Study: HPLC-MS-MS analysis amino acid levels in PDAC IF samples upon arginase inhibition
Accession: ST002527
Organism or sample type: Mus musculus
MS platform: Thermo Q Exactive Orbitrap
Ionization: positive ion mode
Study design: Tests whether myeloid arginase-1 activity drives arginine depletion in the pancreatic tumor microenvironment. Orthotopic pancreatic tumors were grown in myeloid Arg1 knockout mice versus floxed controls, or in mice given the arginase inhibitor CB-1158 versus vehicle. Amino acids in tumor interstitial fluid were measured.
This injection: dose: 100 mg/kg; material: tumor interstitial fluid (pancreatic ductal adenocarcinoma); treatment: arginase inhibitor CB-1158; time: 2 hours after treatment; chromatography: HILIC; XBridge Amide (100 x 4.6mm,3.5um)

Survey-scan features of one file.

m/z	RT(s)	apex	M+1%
192.9062	553	2.0e5	-
408.8229	553	1.9e5	-
116.8907	553	1.9e5	-
418.8528	553	1.5e5	-
434.8478	553	1.4e5	-
312.8444	553	1.3e5	-
198.9592	553	1.1e5	-
205.9614	553	1.1e5	-
236.0446	553	1.1e5	-
266.1232	553	9.5e4	-
83.2221	553	9.3e4	-
215.0306	553	9.0e4	-
197.9959	553	8.9e4	-
347.0838	553	8.0e4	-
138.9307	553	8.0e4	-
191.9820	555	2.2e5	-
208.0133	555	2.1e5	-
138.9324	555	2.0e5	-
77.9263	555	1.6e5	-
140.9423	555	1.5e5	-
169.9736	555	8.2e4	-
164.9348	555	7.8e4	-
346.9300	556	4.5e5	-
318.8985	556	4.1e5	-
400.8808	556	3.6e5	-
276.9077	556	3.4e5	-
454.8316	556	2.7e5	-
358.8524	556	2.5e5	-
390.8518	556	2.1e5	-
218.9519	556	2.1e5	-
416.8757	556	1.8e5	-
444.9069	556	1.4e5	-
348.9280	556	1.2e5	-
86.9085	556	1.2e5	-
392.8493	556	1.2e5	-
182.8880	556	1.2e5	-
372.8852	556	1.2e5	-
463.0816	556	1.1e5	-
151.0965	556	8.6e4	-
167.9646	556	8.2e4	-
204.9272	558	7.7e5	-
162.8992	558	7.2e5	-
292.8747	558	6.4e5	-
320.9153	558	6.4e5	-
384.9067	558	4.5e5	-
438.8575	558	4.0e5	-
222.9392	558	3.9e5	-
342.8782	558	3.6e5	-
418.8922	558	3.4e5	-
294.8725	558	3.3e5	-
402.9181	558	3.1e5	-
304.9019	558	2.7e5	-
137.6891	558	2.5e5	-
482.8852	558	2.4e5	-
136.1972	558	2.3e5	-
278.9554	558	2.1e5	-
456.8812	558	1.6e5	-
98.0001	558	1.5e5	-
206.9254	558	1.5e5	-
376.9313	558	1.4e5	-
472.8554	558	1.4e5	-
232.9586	558	1.3e5	-
216.0142	558	1.3e5	-
225.0254	558	1.3e5	-
454.8889	558	1.3e5	-
438.9116	558	1.3e5	-
194.8985	558	1.3e5	-
79.9876	558	1.1e5	-
79.2286	558	1.0e5	-
79.9869	558	9.0e4	-
270.9143	558	8.2e4	-
121.9155	558	7.4e4	-
136.9841	558	7.2e4	-
96.9216	559	6.2e5	-
330.9561	559	5.9e5	-
422.8835	559	5.5e5	-
248.9534	559	5.5e5	-
302.9258	559	4.2e5	-
149.9926	559	3.8e5	-
278.8986	559	3.5e5	-
288.9283	559	2.9e5	-
466.9105	559	2.8e5	-
412.9587	559	2.7e5	-
122.9453	559	2.6e5	-
98.9187	559	2.2e5	-
374.8778	559	2.1e5	-
428.9331	559	2.0e5	-
136.9978	559	1.7e5	-
386.9440	559	1.6e5	-
176.0082	559	1.6e5	-
482.9044	559	1.4e5	-
75.2352	559	1.3e5	-
332.9538	559	1.2e5	-
178.0238	559	1.2e5	-
178.0586	559	1.0e5	-
79.9921	559	1.0e5	-
406.9094	561	6.7e5	-
276.9011	561	6.3e5	-
368.9329	561	5.4e5	-
202.9586	561	4.7e5	-
450.9358	561	3.5e5	-
84.9111	561	3.3e5	-
106.9505	561	3.2e5	-
488.9122	561	2.8e5	-
326.9047	561	2.6e5	-
358.9041	561	2.6e5	-
304.9416	561	2.4e5	-
146.9253	561	2.4e5	-
135.9771	561	1.9e5	-
244.9592	561	1.7e5	-
80.9535	561	1.7e5	-
192.0395	561	1.5e5	-
360.9573	561	1.5e5	-
360.9014	561	1.3e5	-
187.0695	561	1.2e5	-
209.0515	561	1.1e5	-
160.9584	561	1.0e5	-
243.9954	561	1.0e5	-
188.9532	562	5.5e5	-
126.0218	562	2.4e5	-
286.9518	562	2.4e5	-
152.9746	562	1.8e5	-
202.9549	562	1.4e5	-
132.0766	562	1.3e5	-
299.9828	562	1.1e5	-
466.9306	562	1.0e5	-
182.9851	562	6.6e4	-
232.9795	563	7.3e5	-
284.9508	563	2.4e5	-
440.9068	563	2.1e5	-
120.9607	563	1.7e5	-
494.9623	563	1.6e5	-
169.9857	563	1.5e5	-
309.9366	563	1.3e5	-
426.9303	563	1.2e5	-
218.0088	563	1.2e5	-
156.0417	563	1.1e5	-
406.9670	563	1.0e5	-
424.9332	565	2.8e5	-
64.0135	565	2.7e5	-
344.9275	565	1.5e5	-
200.0405	565	1.3e5	-
378.0678	565	8.2e4	-
434.9800	565	8.1e4	-
110.0600	565	6.7e4	-
390.9359	566	7.3e5	-
342.9300	566	4.5e5	-
262.9248	566	3.7e5	-
472.9386	566	3.1e5	-
265.1115	566	2.8e5	-
229.1405	566	2.3e5	-
71.2418	566	2.2e5	-
225.0343	566	1.5e5	-
442.9046	566	1.2e5	-
91.7423	566	1.2e5	-
144.9828	566	8.9e4	-
434.9617	568	6.0e5	-
396.9850	568	3.9e5	-
105.0383	568	2.1e5	-
478.9881	568	2.1e5	-
104.9777	568	1.9e5	-
178.9248	568	1.5e5	-
287.2235	568	1.2e5	-
203.0020	568	9.7e4	-
121.9739	568	9.3e4	-
269.0175	569	5.3e5	-
62.9818	569	4.1e5	-
255.9861	569	2.9e5	-
266.9571	569	2.3e5	-
176.0292	569	2.1e5	-
105.4943	569	2.0e5	-
148.0843	569	1.9e5	-
183.0826	569	1.1e5	-
204.3221	569	9.1e4	-
106.0392	571	2.1e5	-
436.0113	571	1.8e5	-
284.0093	571	1.6e5	-
147.9977	571	9.5e4	-
186.9783	572	2.8e5	-
160.0342	572	2.5e5	-
62.4859	572	6.3e4	-
64.0093	572	5.9e4	-
134.0186	573	6.4e5	-
104.9851	573	3.3e5	-
146.0136	573	2.5e5	-
269.0302	573	2.3e5	-
148.0228	573	2.1e5	-
147.0157	573	1.7e5	-
419.9915	573	1.5e5	-
138.0259	573	1.3e5	-
104.9861	575	4.4e5	-
272.0058	575	2.4e5	-
120.0031	576	2.2e5	-
186.9740	576	2.1e5	-
105.0458	576	1.8e5	-
381.0113	577	7.3e5	-
490.9619	577	4.7e5	-
146.0125	577	2.8e5	-
78.0313	577	2.3e5	-
164.0291	577	2.1e5	-
206.0395	577	1.9e5	-
351.2340	577	1.1e5	-
380.0271	577	8.9e4	-
76.4791	577	6.8e4	-
67.2484	579	4.6e5	-
328.9530	579	3.1e5	-
298.0243	579	2.5e5	-
149.0184	579	1.0e5	-
246.9506	580	6.5e5	-
408.9590	580	6.4e5	-
62.9818	580	4.4e5	-
216.0217	580	2.3e5	-
87.7489	580	2.1e5	-
410.9559	580	1.9e5	-
108.2496	580	1.6e5	-
158.9218	580	1.1e5	-
62.4863	580	9.3e4	-
64.9775	580	8.5e4	-
463.0142	582	4.4e5	-
228.9830	582	2.5e5	-
63.9980	582	1.8e5	-
164.9478	582	1.7e5	-
187.0182	582	1.5e5	-
186.9799	583	3.9e5	-
105.0458	583	1.9e5	-
262.9065	583	1.2e5	-
105.0296	584	5.0e5	-
187.0828	584	4.2e5	-
187.0098	584	4.1e5	-
354.0080	584	2.3e5	-
337.9886	584	1.9e5	-
105.0214	584	1.5e5	-
351.2317	584	1.3e5	-
293.0081	584	1.0e5	-
98.0000	584	6.6e4	-
68.0923	584	6.1e4	-
187.0856	586	4.2e5	-
269.1519	586	3.2e5	-
65.0129	586	2.8e5	-
492.9589	586	2.0e5	-
105.0208	586	1.6e5	-
304.9996	586	1.2e5	-
105.0671	586	1.1e5	-
83.0214	586	8.3e4	-
82.9448	587	3.3e5	-
269.0482	587	3.1e5	-
146.0246	587	2.7e5	-
104.9787	587	2.2e5	-
144.9842	587	1.5e5	-
151.0964	587	5.6e4	-
162.9506	589	6.2e5	-
67.2484	589	4.3e5	-
187.0252	589	3.9e5	-
104.9537	589	3.6e5	-
186.9692	589	3.2e5	-
104.9984	589	3.1e5	-
186.9035	589	2.9e5	-
104.9826	589	2.5e5	-
268.9526	589	2.0e5	-
104.9837	589	1.9e5	-
244.0524	589	1.2e5	-
247.0159	589	1.0e5	-
144.0792	589	9.1e4	-
77.0911	589	6.2e4	-
249.0451	590	1.4e5	-
105.0058	592	2.7e5	-
146.0236	592	2.1e5	-
104.9625	592	1.4e5	-
123.0027	592	1.3e5	-
166.0166	592	1.3e5	-
269.0387	592	1.2e5	-
328.9351	593	4.4e5	-
268.9743	593	3.9e5	-
104.9990	593	2.3e5	-
266.9589	593	2.1e5	-
132.0031	593	2.0e5	-
202.9589	593	1.3e5	-
176.0656	594	3.2e5	-
410.9384	594	3.1e5	-
269.0258	594	2.5e5	-
227.0163	594	1.5e5	-
224.9508	594	1.4e5	-
451.9789	594	1.1e5	-
105.0670	594	9.2e4	-
350.7708	594	8.5e4	-
131.0814	594	7.1e4	-
60.0809	594	6.7e4	-
104.9798	596	4.4e5	-
185.8078	596	3.7e5	-
375.9650	596	3.5e5	32
188.1936	596	3.4e5	-
271.0646	596	3.3e5	-
104.4921	596	3.0e5	-
266.9520	596	3.0e5	-
136.0480	596	1.5e5	-
105.4938	597	2.7e5	-
75.0569	597	2.1e5	-
284.9882	597	2.1e5	-
269.1181	597	1.3e5	-
228.9918	597	1.1e5	-
309.9366	597	9.6e4	-
62.4864	597	6.3e4	-
188.1901	599	3.5e5	-
187.0271	599	3.5e5	-
185.8113	599	3.4e5	-
492.9410	599	2.6e5	-
349.9955	599	1.7e5	-
306.9533	599	1.7e5	-
64.0214	599	1.4e5	-
396.9847	599	9.9e4	-
271.9725	599	7.9e4	-
293.9621	600	4.3e5	-
453.9805	600	4.2e5	-
104.4933	600	2.8e5	-
162.0499	600	2.7e5	-
144.9845	600	1.8e5	-
294.9630	600	1.6e5	-
63.9982	600	1.2e5	-
187.0623	600	1.0e5	-
146.0265	600	9.6e4	-
96.0441	600	7.8e4	-
168.0641	600	7.6e4	-
89.9680	600	5.5e4	-
371.9775	601	6.3e5	-
344.9839	601	4.8e5	-
434.9835	601	4.4e5	-
105.4955	601	3.1e5	-
105.0043	601	3.0e5	-
485.9854	601	2.7e5	-
75.0570	601	2.3e5	-
269.1547	601	2.3e5	-
271.0684	601	2.3e5	-
105.0012	601	2.1e5	-
472.9960	601	2.1e5	-
121.9743	601	1.8e5	-
278.9438	601	9.2e4	-
189.9695	601	6.7e4	-
497.9660	603	1.0e5	-
64.2553	603	8.4e4	-
212.9718	603	8.3e4	-
187.0063	604	4.8e5	-
268.8412	604	2.0e5	-
450.9575	604	1.2e5	-
469.9543	604	1.1e5	-
344.9278	604	8.0e4	-
469.3270	604	7.9e4	-
360.9462	604	7.6e4	-
219.9462	604	7.6e4	-
387.9511	604	7.6e4	-
152.0219	604	7.5e4	-
216.9843	604	7.3e4	-
286.9763	606	1.3e5	-
187.0179	606	8.5e4	-
169.9798	606	6.1e4	-
200.9745	606	5.5e4	-
105.0291	607	1.9e5	-
107.9667	607	6.2e4	-
144.9846	609	2.7e5	-
75.0570	609	2.2e5	-
455.9593	609	1.1e5	-
80.9478	610	8.0e5	-
262.9812	610	5.6e5	-
183.9743	610	2.3e5	-
390.9930	610	2.2e5	-
128.9478	610	9.9e4	-
178.9927	610	8.5e4	-
115.0695	610	7.7e4	-
426.9863	611	3.2e5	-
267.9928	611	3.0e5	-
147.9978	611	2.9e5	-
350.9176	611	2.5e5	-
266.9566	611	1.3e5	-
310.9307	611	1.3e5	-
432.9202	611	1.1e5	-
391.9392	611	8.6e4	-
178.9249	611	7.4e4	-
415.2105	611	7.0e4	-
64.0342	611	6.8e4	-
223.0079	611	4.9e4	-
145.9306	611	4.2e4	-
376.9410	613	4.4e5	-
227.9907	613	3.9e5	-
332.9514	613	3.3e5	-
202.9432	613	2.5e5	-
187.0865	613	1.2e5	-
436.9620	613	1.0e5	-
204.9402	613	8.2e4	-
117.0842	613	7.6e4	-
269.1563	613	7.4e4	-
494.9204	613	6.3e4	-
226.9758	613	6.1e4	-
426.9122	613	5.9e4	-
412.9175	613	5.2e4	-
246.9328	614	6.1e5	-
474.0454	614	5.2e5	-
268.9149	614	3.8e5	-
104.0082	614	2.0e5	-
458.9440	614	1.7e5	-
324.9068	614	1.5e5	-
305.9487	614	1.5e5	-
